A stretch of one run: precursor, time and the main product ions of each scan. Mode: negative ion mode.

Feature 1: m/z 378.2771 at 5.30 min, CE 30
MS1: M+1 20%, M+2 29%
78.7364 48
100.6949 54
227.2980 100
227.3246 79

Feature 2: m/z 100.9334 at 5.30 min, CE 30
99.9256 1
100.9334 100
101.0245 1

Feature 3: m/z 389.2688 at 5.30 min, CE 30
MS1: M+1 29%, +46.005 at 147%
343.2642 1
389.2679 100

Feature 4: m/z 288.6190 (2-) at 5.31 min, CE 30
64.9044 1
79.9576 1
96.9601 3
150.0642 1
176.8604 1
227.3102 1
288.6189 100
381.8523 1
480.2766 2
481.2823 1

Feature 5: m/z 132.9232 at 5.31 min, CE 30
100.9334 22
115.9204 100
116.9202 3
132.9230 43

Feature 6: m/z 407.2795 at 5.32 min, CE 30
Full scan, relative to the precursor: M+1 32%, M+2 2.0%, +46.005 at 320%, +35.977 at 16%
407.1361 1
407.2787 100
407.4204 1

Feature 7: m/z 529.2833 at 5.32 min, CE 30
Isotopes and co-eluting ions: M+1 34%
96.9598 1
116.9283 3
483.1698 1
483.3098 2
529.2818 100

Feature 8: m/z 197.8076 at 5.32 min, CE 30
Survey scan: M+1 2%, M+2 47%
160.8418 24
162.8388 65
197.8076 100

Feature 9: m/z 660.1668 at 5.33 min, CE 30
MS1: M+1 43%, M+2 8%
498.1512 2
511.1584 11
526.1813 17
570.1710 100
571.1744 7
602.1605 3

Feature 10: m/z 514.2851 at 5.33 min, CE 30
96.9599 1
514.2859 100

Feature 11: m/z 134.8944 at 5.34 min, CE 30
134.8662 2
134.8943 100
134.9216 1

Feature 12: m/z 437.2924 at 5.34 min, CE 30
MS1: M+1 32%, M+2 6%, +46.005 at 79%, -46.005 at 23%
112.9371 4
152.9955 3
196.0376 9
214.0488 2
241.2167 100
280.2640 3
312.2357 10
358.2414 4
391.2822 3
392.2867 6

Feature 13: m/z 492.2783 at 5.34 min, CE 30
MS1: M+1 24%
152.9953 1
297.1189 1
433.2614 1
434.2637 1
446.2970 1
456.1286 1
492.2755 100

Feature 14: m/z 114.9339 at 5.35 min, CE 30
97.9313 2
99.9254 4
114.9338 100

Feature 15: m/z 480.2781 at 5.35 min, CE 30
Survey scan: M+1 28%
96.9601 2
152.9938 1
253.2164 1
254.2190 1
255.2268 1
283.2632 3
284.2667 1
480.2731 100

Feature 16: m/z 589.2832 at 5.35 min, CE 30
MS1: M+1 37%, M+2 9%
96.9599 2
200.8586 2
453.2297 2
589.2816 100

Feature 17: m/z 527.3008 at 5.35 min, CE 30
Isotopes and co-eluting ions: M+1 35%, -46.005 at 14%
96.9605 1
137.0240 4
241.2170 8
242.2200 8
253.2167 2
467.2951 2
481.1669 2
483.2772 2
509.2895 11
527.2999 100

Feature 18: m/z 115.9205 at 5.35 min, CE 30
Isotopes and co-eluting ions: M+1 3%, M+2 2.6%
99.9256 4
115.9204 100

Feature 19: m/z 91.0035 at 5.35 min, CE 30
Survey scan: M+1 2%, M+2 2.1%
44.9981 100

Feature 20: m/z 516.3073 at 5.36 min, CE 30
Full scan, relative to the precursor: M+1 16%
241.2165 1
470.2969 1
516.3062 100

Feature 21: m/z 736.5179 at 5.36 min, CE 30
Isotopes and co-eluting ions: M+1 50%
81.8371 4
736.5164 100

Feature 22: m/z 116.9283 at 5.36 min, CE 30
73.0295 1
99.9256 1
116.9283 100

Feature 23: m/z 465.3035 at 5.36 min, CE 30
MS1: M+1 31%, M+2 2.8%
96.9599 7
465.3027 100

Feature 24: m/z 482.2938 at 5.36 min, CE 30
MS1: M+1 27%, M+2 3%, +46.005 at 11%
152.9955 2
255.2323 2
395.2192 1
482.2927 100

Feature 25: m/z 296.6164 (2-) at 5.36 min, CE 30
79.9575 1
96.9600 4
134.8945 2
227.3187 1
296.6161 100
496.2736 4
497.2787 1

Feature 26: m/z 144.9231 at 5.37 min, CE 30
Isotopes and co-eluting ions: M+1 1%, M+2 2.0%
100.9334 100
101.9335 2

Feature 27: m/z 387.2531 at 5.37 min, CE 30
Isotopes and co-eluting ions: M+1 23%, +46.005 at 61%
343.2624 2
387.2528 100

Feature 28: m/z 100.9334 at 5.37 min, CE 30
99.9255 1
100.9333 100

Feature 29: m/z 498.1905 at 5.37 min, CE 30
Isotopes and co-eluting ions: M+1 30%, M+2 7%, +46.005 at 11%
100.9334 100
116.9283 37
252.9545 21
309.2539 46
352.2599 30
367.1679 35
393.1844 50
418.1793 70
436.1905 34
498.1892 46

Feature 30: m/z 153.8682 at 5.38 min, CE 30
113.8710 1
153.8683 100

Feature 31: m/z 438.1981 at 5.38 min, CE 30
112.9371 11
152.9955 13
196.0377 11
241.2168 100
280.2632 13
312.2356 33
358.2414 13
391.2827 38
392.2870 21
438.1970 21

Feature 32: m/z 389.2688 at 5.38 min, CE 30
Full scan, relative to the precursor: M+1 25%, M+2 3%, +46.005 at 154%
345.2786 1
389.2679 100

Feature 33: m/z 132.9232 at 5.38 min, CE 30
100.9334 21
115.9204 100
116.9202 3
132.9231 40

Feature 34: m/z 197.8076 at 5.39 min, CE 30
160.8418 24
162.8387 64
197.8075 100

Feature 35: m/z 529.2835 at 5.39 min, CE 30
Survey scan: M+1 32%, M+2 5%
96.9600 1
116.9283 4
125.8732 1
253.2159 1
254.2207 1
479.2913 1
493.3521 1
529.2823 100

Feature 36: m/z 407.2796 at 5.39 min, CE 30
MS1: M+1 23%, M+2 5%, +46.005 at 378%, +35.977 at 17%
407.2788 100
407.4191 1

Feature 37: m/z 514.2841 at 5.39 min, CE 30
96.9599 2
514.2855 100

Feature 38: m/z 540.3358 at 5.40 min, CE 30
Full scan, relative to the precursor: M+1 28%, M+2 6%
60.0382 3
116.9285 7
142.0507 3
152.9951 3
245.0972 2
255.2299 3
273.0912 2
473.3236 2
497.2946 2
540.3348 100

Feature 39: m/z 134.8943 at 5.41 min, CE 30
134.8662 2
134.8943 100
134.9215 1

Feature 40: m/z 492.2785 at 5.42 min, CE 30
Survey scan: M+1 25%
73.0294 3
100.9334 1
116.9281 3
117.9287 1
434.2633 2
447.3085 3
456.1289 1
474.2003 2
474.3304 1
492.2790 100

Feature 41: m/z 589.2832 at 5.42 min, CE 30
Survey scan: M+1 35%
96.9600 2
116.9284 1
198.8640 3
200.8583 1
303.2318 6
304.2357 4
453.2303 2
589.2825 100

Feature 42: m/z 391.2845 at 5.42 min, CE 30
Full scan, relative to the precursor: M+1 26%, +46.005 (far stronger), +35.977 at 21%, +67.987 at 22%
391.1490 1
391.1791 1
391.2831 100
391.4176 1

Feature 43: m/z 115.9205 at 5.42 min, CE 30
99.9257 4
115.9204 100

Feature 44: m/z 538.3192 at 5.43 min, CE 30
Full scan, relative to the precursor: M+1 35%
78.9589 1
152.9955 7
253.2169 4
446.2067 1
451.2829 2
464.2159 1
478.2939 1
492.2115 1
493.2096 4
538.3190 100

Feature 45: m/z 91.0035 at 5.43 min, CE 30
44.9981 100

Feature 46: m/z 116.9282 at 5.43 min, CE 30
99.9256 2
116.9283 100

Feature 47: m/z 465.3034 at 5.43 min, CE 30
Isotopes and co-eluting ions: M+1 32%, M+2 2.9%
96.9599 8
465.3028 100

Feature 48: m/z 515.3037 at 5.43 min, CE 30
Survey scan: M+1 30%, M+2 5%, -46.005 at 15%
515.1008 1
515.1411 1
515.3027 100
515.4641 1
515.5051 1

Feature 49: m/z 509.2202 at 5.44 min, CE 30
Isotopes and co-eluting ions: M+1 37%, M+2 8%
78.9589 5
80.9650 5
96.9599 14
116.9283 42
140.0118 13
152.9953 15
227.0333 4
281.2481 100
463.3466 8
474.2058 4

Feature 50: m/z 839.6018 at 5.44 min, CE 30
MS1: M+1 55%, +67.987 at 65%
391.2840 2
403.3210 3
447.3101 100
448.3136 5

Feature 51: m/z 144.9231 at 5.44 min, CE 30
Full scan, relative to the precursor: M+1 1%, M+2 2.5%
100.9334 100

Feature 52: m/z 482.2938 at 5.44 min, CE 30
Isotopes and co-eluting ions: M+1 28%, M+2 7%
78.9589 1
152.9955 15
171.0061 1
180.0673 1
255.2325 3
395.2190 7
482.2935 100

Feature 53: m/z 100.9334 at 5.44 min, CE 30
99.9258 1
100.9334 100

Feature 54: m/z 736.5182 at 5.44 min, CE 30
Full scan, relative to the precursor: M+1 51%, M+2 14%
81.8371 4
736.5166 100

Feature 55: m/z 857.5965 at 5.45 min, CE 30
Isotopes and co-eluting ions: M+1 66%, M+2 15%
241.0112 2
279.2322 4
391.2848 3
465.3035 100
466.3064 7

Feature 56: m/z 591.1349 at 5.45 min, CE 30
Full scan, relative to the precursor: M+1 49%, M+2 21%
184.8637 3
200.8584 100
201.8589 6
573.1249 2
591.1375 2

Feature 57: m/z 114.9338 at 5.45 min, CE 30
97.9313 1
99.9257 4
114.9338 100

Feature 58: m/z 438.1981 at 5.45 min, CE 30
312.2357 3
391.2842 100
392.2875 84

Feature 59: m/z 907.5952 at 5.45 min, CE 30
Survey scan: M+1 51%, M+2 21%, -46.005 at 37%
116.9282 2
391.2846 2
515.3035 100
516.3048 6

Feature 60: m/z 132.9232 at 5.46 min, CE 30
100.9334 24
115.9205 100
116.9205 4
132.9231 40

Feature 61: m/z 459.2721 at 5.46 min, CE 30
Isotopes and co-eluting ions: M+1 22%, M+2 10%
51.0310 4
99.9256 2
100.9331 3
116.9282 2
330.1911 1
391.2845 64
392.2848 3
413.2618 3
415.3180 2
459.2690 100

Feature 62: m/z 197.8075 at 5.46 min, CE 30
160.8418 24
162.8388 62
197.8076 100

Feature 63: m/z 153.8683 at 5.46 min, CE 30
153.8250 1
153.8683 100

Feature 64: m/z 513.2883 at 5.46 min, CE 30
57.0216 1
57.0330 4
96.9599 3
100.9337 1
424.2767 1
475.2062 1
513.2861 100

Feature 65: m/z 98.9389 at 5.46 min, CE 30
51.0668 1
55.0189 1
98.9390 100

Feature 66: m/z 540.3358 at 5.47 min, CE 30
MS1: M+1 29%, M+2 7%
60.0383 4
255.2342 1
449.2031 1
494.2133 2
495.2053 2
540.3342 100

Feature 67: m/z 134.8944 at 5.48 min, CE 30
134.8678 2
134.8943 100
134.9214 1

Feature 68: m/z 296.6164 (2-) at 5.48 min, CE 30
96.9599 4
134.8946 1
253.1345 1
296.6162 100
496.2746 3
497.2771 1

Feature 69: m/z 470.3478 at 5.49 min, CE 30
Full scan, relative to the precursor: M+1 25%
61.9880 4
100.9333 22
116.9283 84
160.8418 9
180.9713 6
225.9452 5
242.2232 5
281.2479 100
390.1959 7
391.1689 26

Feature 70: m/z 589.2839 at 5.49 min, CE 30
198.8640 9
224.0689 11
242.0797 3
259.2425 5
260.2465 3
303.2322 57
304.2355 42
528.3081 8
529.3117 13
589.2830 100

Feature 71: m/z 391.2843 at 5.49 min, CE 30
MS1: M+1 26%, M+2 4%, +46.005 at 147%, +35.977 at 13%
391.1488 1
391.1788 1
391.2831 100
391.3885 1
391.4170 1

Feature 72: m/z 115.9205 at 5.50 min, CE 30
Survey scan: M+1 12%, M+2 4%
99.9257 5
115.9204 100

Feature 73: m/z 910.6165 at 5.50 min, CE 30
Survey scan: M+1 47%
224.0690 2
279.2323 27
391.2840 100
392.2879 5
504.3083 33

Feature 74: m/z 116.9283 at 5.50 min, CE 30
99.9257 2
116.9283 100

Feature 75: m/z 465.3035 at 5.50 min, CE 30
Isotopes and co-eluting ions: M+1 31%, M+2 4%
96.9599 7
465.3026 100

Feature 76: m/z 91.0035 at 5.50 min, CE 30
44.9981 100

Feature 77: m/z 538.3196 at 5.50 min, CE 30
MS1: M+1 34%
78.9591 1
152.9956 7
164.0713 1
253.2181 1
310.2827 1
431.2201 1
447.2057 1
451.2820 3
493.2103 1
538.3193 100

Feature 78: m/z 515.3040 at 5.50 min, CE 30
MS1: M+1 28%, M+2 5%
116.9283 3
435.1941 1
515.3024 100

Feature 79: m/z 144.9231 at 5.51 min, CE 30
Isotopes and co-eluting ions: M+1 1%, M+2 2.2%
100.9334 100

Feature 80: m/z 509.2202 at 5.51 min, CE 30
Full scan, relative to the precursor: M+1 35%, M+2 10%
78.9590 3
80.9653 3
96.9600 23
116.9283 100
140.0116 5
152.9954 9
227.0324 3
281.2480 67
473.2033 4
474.2072 39

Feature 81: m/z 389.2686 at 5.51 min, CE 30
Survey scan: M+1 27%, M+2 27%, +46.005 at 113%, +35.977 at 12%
345.2786 1
389.2681 100

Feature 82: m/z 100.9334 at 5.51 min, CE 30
99.9256 1
100.9333 100

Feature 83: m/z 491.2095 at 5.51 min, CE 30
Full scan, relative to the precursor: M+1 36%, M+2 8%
100.9334 13
101.9333 8
102.9312 7
116.9283 10
117.9286 7
152.9957 5
297.1189 10
431.2135 5
474.2013 18
475.2021 100

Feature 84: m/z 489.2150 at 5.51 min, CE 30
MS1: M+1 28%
96.9690 1
98.9389 6
100.9335 3
114.9339 5
116.9283 4
283.1089 1
427.2049 2
471.1985 36
472.1968 3
489.2092 100

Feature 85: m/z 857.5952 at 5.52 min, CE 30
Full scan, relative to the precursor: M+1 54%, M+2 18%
465.3031 100
466.3070 6

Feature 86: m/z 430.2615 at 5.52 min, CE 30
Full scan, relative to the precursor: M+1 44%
79.9575 12
80.9651 7
367.4160 8
391.2835 15
392.2880 100
430.2623 20

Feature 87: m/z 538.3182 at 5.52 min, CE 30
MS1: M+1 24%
78.9590 1
152.9956 7
310.2840 1
431.2196 1
447.2055 2
451.2811 3
493.2106 1
538.3195 100

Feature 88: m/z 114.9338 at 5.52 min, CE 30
97.9312 2
99.9256 6
114.9338 100

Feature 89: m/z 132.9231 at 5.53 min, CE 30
100.9334 22
115.9204 100
116.9204 3
132.9231 43

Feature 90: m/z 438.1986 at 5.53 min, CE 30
312.2364 2
391.2841 100
392.2874 68

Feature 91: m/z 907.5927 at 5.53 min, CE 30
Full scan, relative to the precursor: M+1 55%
491.2091 5
515.3033 100
516.3061 6

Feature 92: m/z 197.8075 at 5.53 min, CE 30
160.8418 24
162.8388 68
197.8075 100

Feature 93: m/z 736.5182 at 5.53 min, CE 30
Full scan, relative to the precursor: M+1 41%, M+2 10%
81.8370 4
736.5161 100

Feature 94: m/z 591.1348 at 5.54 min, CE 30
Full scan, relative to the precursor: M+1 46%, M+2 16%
113.0242 2
200.8583 100
201.8585 5
216.8535 2
415.3199 3

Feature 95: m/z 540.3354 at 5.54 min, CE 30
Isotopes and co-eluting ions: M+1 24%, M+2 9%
60.0383 4
255.2322 2
432.2242 1
433.2161 1
448.2065 2
449.2010 1
494.2121 1
495.2046 1
540.3337 100

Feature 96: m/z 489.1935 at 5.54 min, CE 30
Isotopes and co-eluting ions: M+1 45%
98.9392 16
100.9333 13
114.9336 11
116.9283 17
283.1098 7
443.2074 5
445.2086 6
445.3307 4
471.1910 100
472.1889 4

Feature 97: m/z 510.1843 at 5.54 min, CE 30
96.9600 10
116.9283 13
117.9289 4
281.2480 12
282.2509 5
438.1854 5
456.1950 4
474.2067 100
475.2075 6
510.1819 11

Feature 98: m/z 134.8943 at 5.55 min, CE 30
117.9179 1
134.8943 100

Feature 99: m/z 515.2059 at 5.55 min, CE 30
100.9334 18
116.9283 100
180.9706 6
375.1722 7
393.1841 18
417.1844 10
431.1627 9
435.1937 20

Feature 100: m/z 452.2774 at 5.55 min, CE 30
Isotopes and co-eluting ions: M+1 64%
214.0482 2
255.2321 100
256.2358 2
407.2792 3

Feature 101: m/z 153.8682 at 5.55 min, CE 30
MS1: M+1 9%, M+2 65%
153.8683 100

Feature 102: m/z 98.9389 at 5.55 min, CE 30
55.0190 1
98.9390 100

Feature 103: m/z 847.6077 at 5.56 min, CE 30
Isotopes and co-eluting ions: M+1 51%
391.2838 2
455.3149 100
456.3189 6

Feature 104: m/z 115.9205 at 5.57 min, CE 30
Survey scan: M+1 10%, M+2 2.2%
99.9256 4
115.9204 100

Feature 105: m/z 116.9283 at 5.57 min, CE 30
73.0295 1
99.9256 2
116.9283 100

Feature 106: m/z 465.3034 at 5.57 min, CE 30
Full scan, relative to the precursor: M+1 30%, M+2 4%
96.9599 8
465.3027 100

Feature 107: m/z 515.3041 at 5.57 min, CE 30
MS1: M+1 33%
100.9333 1
116.9283 4
393.1844 1
435.1921 1
515.3025 100

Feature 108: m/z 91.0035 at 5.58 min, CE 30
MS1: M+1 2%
44.9981 100

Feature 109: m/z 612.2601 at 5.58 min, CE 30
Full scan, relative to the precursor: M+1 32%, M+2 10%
116.9283 100
117.9286 2

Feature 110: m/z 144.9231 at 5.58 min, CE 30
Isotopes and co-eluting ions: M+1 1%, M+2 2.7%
100.9334 100
101.9335 3

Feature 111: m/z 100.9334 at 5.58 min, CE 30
99.9256 1
100.9334 100

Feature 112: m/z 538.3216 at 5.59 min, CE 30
147.0444 5
152.9956 7
164.0714 100
372.2891 7
390.3002 26

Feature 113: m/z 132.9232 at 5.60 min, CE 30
100.9334 22
115.9204 100
116.9202 3
132.9231 43

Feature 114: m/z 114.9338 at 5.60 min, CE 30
41.9984 1
97.9314 1
99.9257 5
114.9338 100

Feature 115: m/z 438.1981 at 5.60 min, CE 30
80.9652 5
112.9370 10
152.9956 13
280.2649 11
312.2360 31
358.2410 11
374.2343 4
391.2844 100
392.2878 79
438.1967 21

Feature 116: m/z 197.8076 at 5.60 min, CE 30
160.8418 24
162.8387 64
197.8075 100

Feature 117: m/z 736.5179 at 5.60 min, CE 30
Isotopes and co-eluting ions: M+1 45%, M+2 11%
81.8371 4
279.2327 1
736.5165 100

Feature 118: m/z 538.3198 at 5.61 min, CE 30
78.9593 5
147.0451 6
152.9955 34
164.0714 100
253.2169 7
372.2884 7
390.3003 29
451.2837 13

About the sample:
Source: Mus musculus
MS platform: Thermo Orbitrap Exploris 120
Sample: extract: 80% methanol-water; time: 8 weeks; strain: C57BL/6J; dose: 0 mg/kg; material: ileal contents; treatment: saline control (gavage)
Project: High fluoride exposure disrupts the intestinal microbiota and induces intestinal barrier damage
